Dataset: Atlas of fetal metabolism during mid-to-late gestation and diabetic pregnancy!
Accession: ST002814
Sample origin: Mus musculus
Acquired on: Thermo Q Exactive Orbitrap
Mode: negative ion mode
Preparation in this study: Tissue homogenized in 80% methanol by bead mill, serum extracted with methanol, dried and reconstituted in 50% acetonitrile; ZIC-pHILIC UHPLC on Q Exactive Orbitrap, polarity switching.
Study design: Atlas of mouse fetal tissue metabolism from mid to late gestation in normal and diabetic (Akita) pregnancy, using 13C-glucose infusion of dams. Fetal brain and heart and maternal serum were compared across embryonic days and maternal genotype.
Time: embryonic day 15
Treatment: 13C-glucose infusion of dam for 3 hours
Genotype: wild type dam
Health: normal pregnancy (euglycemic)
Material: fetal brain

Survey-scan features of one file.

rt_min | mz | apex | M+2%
6.95 | 385.1151 | 1.4e5 | -
6.95 | 278.0631 | 1.3e5 | -
6.95 | 377.0009 | 1.2e5 | -
6.95 | 281.0731 | 1.1e5 | -
6.95 | 328.1240 | 1.0e5 | -
6.95 | 395.0111 | 9.9e4 | -
6.95 | 279.0664 | 9.1e4 | -
6.95 | 226.9565 | 8.1e4 | -
6.95 | 306.1492 | 7.9e4 | -
6.95 | 449.1135 | 7.8e4 | -
6.95 | 158.0421 | 7.7e4 | -
6.95 | 329.1378 | 6.7e4 | -
6.95 | 279.0569 | 6.2e4 | -
6.95 | 280.0699 | 6.0e4 | -
6.95 | 119.0466 | 5.9e4 | -
6.95 | 405.1239 | 5.8e4 | -
6.95 | 259.0782 | 5.6e4 | -
6.95 | 298.0279 | 5.1e4 | -
6.95 | 245.0941 | 5.1e4 | -
6.95 | 174.0072 | 4.9e4 | -
6.95 | 227.1026 | 4.5e4 | -
6.95 | 140.0315 | 4.3e4 | -
6.95 | 283.1130 | 3.6e4 | -
6.95 | 184.9319 | 3.2e4 | -
6.95 | 421.0269 | 3.2e4 | -
6.95 | 216.9923 | 3.2e4 | -
6.95 | 144.0653 | 3.1e4 | -
6.95 | 208.0453 | 2.5e4 | -
7.00 | 322.0942 | 2.0e5 | -
7.00 | 118.0151 | 1.9e5 | -
7.00 | 149.0441 | 1.9e5 | -
7.00 | 195.0783 | 1.9e5 | -
7.00 | 118.0630 | 1.7e5 | -
7.00 | 195.0406 | 1.7e5 | -
7.00 | 399.0938 | 1.5e5 | -
7.00 | 443.1199 | 1.5e5 | -
7.00 | 195.0424 | 1.5e5 | -
7.00 | 391.1084 | 1.1e5 | -
7.00 | 375.1134 | 1.1e5 | -
7.00 | 201.0700 | 1.1e5 | -
7.00 | 366.1199 | 9.4e4 | -
7.00 | 264.1082 | 8.9e4 | -
7.00 | 220.0390 | 8.5e4 | -
7.00 | 198.0601 | 8.0e4 | -
7.00 | 226.9058 | 7.8e4 | -
7.00 | 195.0618 | 6.0e4 | -
7.00 | 433.1111 | 5.9e4 | -
7.00 | 302.0723 | 5.3e4 | -
7.00 | 270.1283 | 4.7e4 | -
7.00 | 130.0130 | 4.3e4 | -
7.00 | 88.0025 | 4.1e4 | -
7.00 | 343.0500 | 4.1e4 | -
7.00 | 265.1116 | 4.1e4 | -
7.00 | 300.0846 | 3.9e4 | -
7.00 | 191.0462 | 3.4e4 | -
7.00 | 222.0455 | 3.1e4 | -
7.00 | 228.9012 | 2.5e4 | -
7.06 | 115.0022 | 2.2e5 | -
7.06 | 242.0791 | 2.0e5 | -
7.06 | 309.0934 | 1.9e5 | -
7.06 | 301.1235 | 1.5e5 | -
7.06 | 118.0542 | 1.1e5 | -
7.06 | 131.0335 | 1.0e5 | -
7.06 | 177.0393 | 7.4e4 | -
7.06 | 134.0442 | 6.0e4 | -
7.06 | 303.1303 | 5.4e4 | -
7.06 | 217.1183 | 4.5e4 | -
7.06 | 381.1335 | 4.4e4 | -
7.06 | 229.0824 | 4.0e4 | -
7.06 | 487.1462 | 3.8e4 | -
7.06 | 190.9482 | 3.2e4 | -
7.11 | 190.0311 | 2.0e5 | -
7.11 | 383.0988 | 1.9e5 | 19
7.11 | 79.9553 | 1.8e5 | -
7.11 | 282.0507 | 1.3e5 | -
7.11 | 297.9717 | 1.2e5 | -
7.11 | 299.1006 | 1.1e5 | -
7.11 | 256.0489 | 9.1e4 | -
7.11 | 136.8902 | 7.9e4 | -
7.11 | 116.9271 | 7.8e4 | -
7.11 | 195.0864 | 5.7e4 | -
7.11 | 302.1001 | 5.2e4 | -
7.11 | 369.0662 | 5.2e4 | -
7.11 | 318.1544 | 4.7e4 | -
7.16 | 231.0977 | 1.6e5 | -
7.16 | 226.0475 | 1.5e5 | -
7.16 | 427.1250 | 1.0e5 | -
7.16 | 637.1937 | 9.7e4 | -
7.16 | 389.1194 | 9.3e4 | -
7.16 | 143.0335 | 7.3e4 | -
7.16 | 321.1047 | 7.0e4 | -
7.16 | 306.0857 | 6.9e4 | -
7.16 | 334.0804 | 6.7e4 | -
7.16 | 152.9944 | 6.5e4 | -
7.16 | 78.9572 | 5.7e4 | -
7.16 | 369.1093 | 4.7e4 | -
7.16 | 433.1449 | 4.5e4 | -
7.16 | 382.1028 | 3.7e4 | -
7.16 | 114.0264 | 2.9e4 | -
7.21 | 119.0335 | 1.6e5 | -
7.21 | 88.0435 | 9.3e4 | -
7.21 | 314.0180 | 9.2e4 | -
7.21 | 367.1032 | 8.7e4 | -
7.21 | 373.1242 | 7.6e4 | -
7.21 | 168.0418 | 7.6e4 | -
7.21 | 368.1061 | 6.7e4 | -
7.21 | 105.0364 | 5.6e4 | -
7.21 | 370.1122 | 5.0e4 | -
7.21 | 329.1247 | 5.0e4 | -
7.26 | 88.0607 | 2.3e5 | -
7.26 | 130.0997 | 1.8e5 | -
7.26 | 103.9975 | 1.8e5 | -
7.26 | 126.0388 | 1.1e5 | -
7.26 | 294.0280 | 1.1e5 | -
7.26 | 130.0442 | 1.0e5 | -
7.26 | 279.0760 | 1.0e5 | -
7.26 | 166.0212 | 5.9e4 | -
7.26 | 341.1490 | 5.5e4 | -
7.31 | 335.0942 | 1.9e5 | -
7.31 | 88.0168 | 1.8e5 | -
7.31 | 88.0417 | 1.5e5 | -
7.31 | 185.0750 | 1.3e5 | -
7.31 | 130.0657 | 1.3e5 | -
7.31 | 88.0476 | 1.1e5 | -
7.31 | 130.0767 | 1.0e5 | -
7.31 | 334.0438 | 8.9e4 | -
7.31 | 81.9514 | 8.5e4 | -
7.31 | 180.0583 | 7.1e4 | -
7.31 | 757.1302 | 6.6e4 | -
7.31 | 254.0332 | 6.6e4 | -
7.31 | 333.0601 | 5.9e4 | -
7.31 | 286.9772 | 5.4e4 | -
7.31 | 93.9710 | 4.8e4 | -
7.31 | 272.9990 | 4.7e4 | -
7.36 | 131.0576 | 1.9e5 | -
7.36 | 310.1245 | 1.7e5 | -
7.36 | 761.1880 | 1.7e5 | -
7.36 | 886.2023 | 1.5e5 | -
7.36 | 152.0427 | 1.5e5 | -
7.36 | 365.0794 | 9.0e4 | -
7.36 | 149.9853 | 8.2e4 | -
7.36 | 118.0397 | 8.1e4 | -
7.36 | 182.9546 | 8.1e4 | -
7.36 | 311.1280 | 7.7e4 | -
7.36 | 366.0845 | 7.0e4 | -
7.36 | 89.0360 | 6.1e4 | -
7.36 | 892.2571 | 5.6e4 | -
7.36 | 197.9743 | 5.3e4 | -
7.36 | 312.1312 | 4.8e4 | -
7.36 | 181.0617 | 4.2e4 | -
7.36 | 102.0263 | 4.2e4 | -
7.41 | 249.1262 | 2.2e5 | -
7.41 | 880.1483 | 2.0e5 | -
7.41 | 749.0784 | 1.7e5 | 30
7.41 | 369.0929 | 1.7e5 | -
7.41 | 71.0124 | 1.6e5 | -
7.41 | 337.0883 | 1.3e5 | -
7.41 | 364.0767 | 1.3e5 | -
7.41 | 248.9774 | 1.2e5 | -
7.41 | 319.0774 | 1.2e5 | -
7.41 | 278.9977 | 1.1e5 | -
7.41 | 88.0299 | 1.1e5 | -
7.41 | 106.9793 | 1.0e5 | -
7.41 | 362.0769 | 1.0e5 | -
7.41 | 248.9142 | 8.8e4 | -
7.41 | 183.0300 | 8.7e4 | -
7.41 | 236.0040 | 7.5e4 | -
7.41 | 276.1304 | 7.4e4 | -
7.41 | 228.0803 | 6.6e4 | -
7.41 | 125.9867 | 6.0e4 | -
7.41 | 130.0132 | 5.9e4 | -
7.41 | 313.1348 | 5.4e4 | -
7.41 | 341.0716 | 5.4e4 | -
7.41 | 88.0502 | 5.2e4 | -
7.41 | 304.0781 | 4.9e4 | -
7.46 | 299.0314 | 1.9e5 | -
7.46 | 175.0385 | 1.7e5 | -
7.46 | 167.9960 | 1.6e5 | -
7.46 | 249.0631 | 1.1e5 | -
7.46 | 425.0529 | 1.0e5 | -
7.46 | 550.0666 | 9.7e4 | -
7.46 | 382.0616 | 8.5e4 | -
7.46 | 128.0061 | 8.2e4 | -
7.46 | 912.1287 | 8.2e4 | -
7.46 | 73.5673 | 8.1e4 | -
7.46 | 80.9637 | 7.7e4 | -
7.46 | 366.0405 | 7.5e4 | -
7.46 | 874.0920 | 6.6e4 | -
7.46 | 241.0110 | 5.8e4 | -
7.46 | 207.9887 | 5.8e4 | -
7.46 | 292.0580 | 5.5e4 | -
7.46 | 338.0918 | 5.1e4 | -
7.46 | 549.0598 | 4.9e4 | -
7.51 | 174.9908 | 2.3e5 | -
7.51 | 112.9865 | 2.2e5 | -
7.51 | 375.0365 | 2.0e5 | -
7.51 | 113.0228 | 1.9e5 | -
7.51 | 175.0405 | 1.7e5 | -
7.51 | 793.1686 | 9.7e4 | -
7.51 | 341.0501 | 5.6e4 | -
